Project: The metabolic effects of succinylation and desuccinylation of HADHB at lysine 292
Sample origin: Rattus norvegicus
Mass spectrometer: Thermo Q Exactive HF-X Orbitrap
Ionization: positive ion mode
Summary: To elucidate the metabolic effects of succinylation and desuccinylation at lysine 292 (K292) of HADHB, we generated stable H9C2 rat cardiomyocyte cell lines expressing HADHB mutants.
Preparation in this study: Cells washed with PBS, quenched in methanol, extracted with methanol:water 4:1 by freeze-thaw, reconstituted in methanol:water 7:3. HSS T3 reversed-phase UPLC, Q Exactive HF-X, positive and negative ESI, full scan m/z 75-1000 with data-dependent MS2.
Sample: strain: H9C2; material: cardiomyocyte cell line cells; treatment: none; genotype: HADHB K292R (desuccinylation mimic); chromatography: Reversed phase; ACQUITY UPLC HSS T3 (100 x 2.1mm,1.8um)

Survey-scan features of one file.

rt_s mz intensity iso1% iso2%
271 169.086 7.3e5 - -
271 291.236 2.8e6 - -
271 526.223 2.6e6 - -
272 187.065 1.6e6 - -
272 835.681 1.5e6 - -
272 171.076 6.8e5 - -
273 881.546 4.4e6 - -
273 96.922 7.4e5 - -
273 132.077 6.5e5 - -
274 144.138 2.3e6 - -
274 933.575 2.2e6 - -
274 149.036 1.3e6 - -
274 172.170 1.1e6 - -
274 239.125 1.1e6 - -
274 177.539 9.6e5 - -
274 556.145 8.5e5 - -
274 157.025 5.5e6 - -
274 165.011 1.9e6 - -
274 161.096 1.0e6 - -
275 225.043 2.3e6 - -
275 182.031 1.1e6 - -
275 183.138 8.0e5 - -
275 211.170 7.2e5 - -
276 171.150 3.9e6 - -
276 271.111 8.9e5 - -
276 215.127 8.3e5 - -
276 115.965 8.0e5 - -
276 132.066 7.5e5 - -
277 243.157 1.6e6 - -
277 340.232 1.5e6 - -
277 347.164 7.0e5 - -
277 103.059 6.5e5 - -
277 722.883 1.6e6 80 -
277 934.400 1.6e6 - -
277 367.237 1.4e6 - -
277 233.116 9.4e5 - -
277 318.299 8.7e5 - -
277 295.152 7.1e5 - -
277 620.933 5.9e5 - -
278 556.230 2.4e6 37 -
278 228.160 7.9e5 - -
278 537.166 6.3e5 - -
279 414.306 1.4e6 - -
279 209.117 9.8e5 - -
279 164.042 8.8e5 - -
280 173.086 2.2e6 - -
280 180.046 1.7e6 - -
280 101.072 6.7e5 - -
280 318.174 1.0e6 - -
280 311.090 9.7e5 - -
280 152.995 6.9e5 - -
281 881.775 2.4e6 - -
281 286.965 2.0e6 - -
281 268.063 1.0e6 - -
281 270.064 7.4e5 - -
282 118.047 1.2e6 - -
282 147.031 7.4e5 - -
282 112.051 6.9e5 - -
282 480.182 6.2e5 - -
282 129.091 6.0e5 - -
283 114.038 3.5e6 - -
283 357.087 3.3e6 - -
283 384.260 1.7e6 - -
283 352.131 1.6e6 - -
283 458.331 1.1e6 - -
283 307.111 1.0e6 - -
283 173.117 8.5e5 - -
283 516.183 8.0e5 - -
283 217.081 7.3e5 - -
284 793.445 3.4e6 - -
284 881.436 3.0e6 - -
284 853.692 1.4e6 - -
284 147.062 1.2e6 - -
284 232.100 1.0e6 - -
284 269.175 7.1e5 - -
284 96.922 6.6e5 - -
284 253.143 6.2e5 - -
285 80.050 9.8e6 8 -
285 177.127 1.8e6 - -
285 853.439 1.6e6 - -
285 291.243 1.2e6 - -
285 462.227 7.5e5 - -
285 253.180 6.9e5 - -
285 88.113 6.5e5 - -
285 419.316 6.4e5 - -
286 222.112 6.7e5 - -
286 169.086 1.8e6 - -
286 281.138 9.3e5 - -
286 186.149 6.1e5 - -
288 286.092 1.3e6 - -
288 193.123 1.1e6 - -
289 230.175 7.0e6 - -
289 212.164 5.4e6 - -
289 933.529 4.8e6 - -
289 610.186 1.9e6 - -
289 252.157 1.8e6 - -
289 133.102 1.3e6 - -
289 184.169 1.1e6 - -
289 878.983 1.1e6 - -
289 428.286 9.4e5 - -
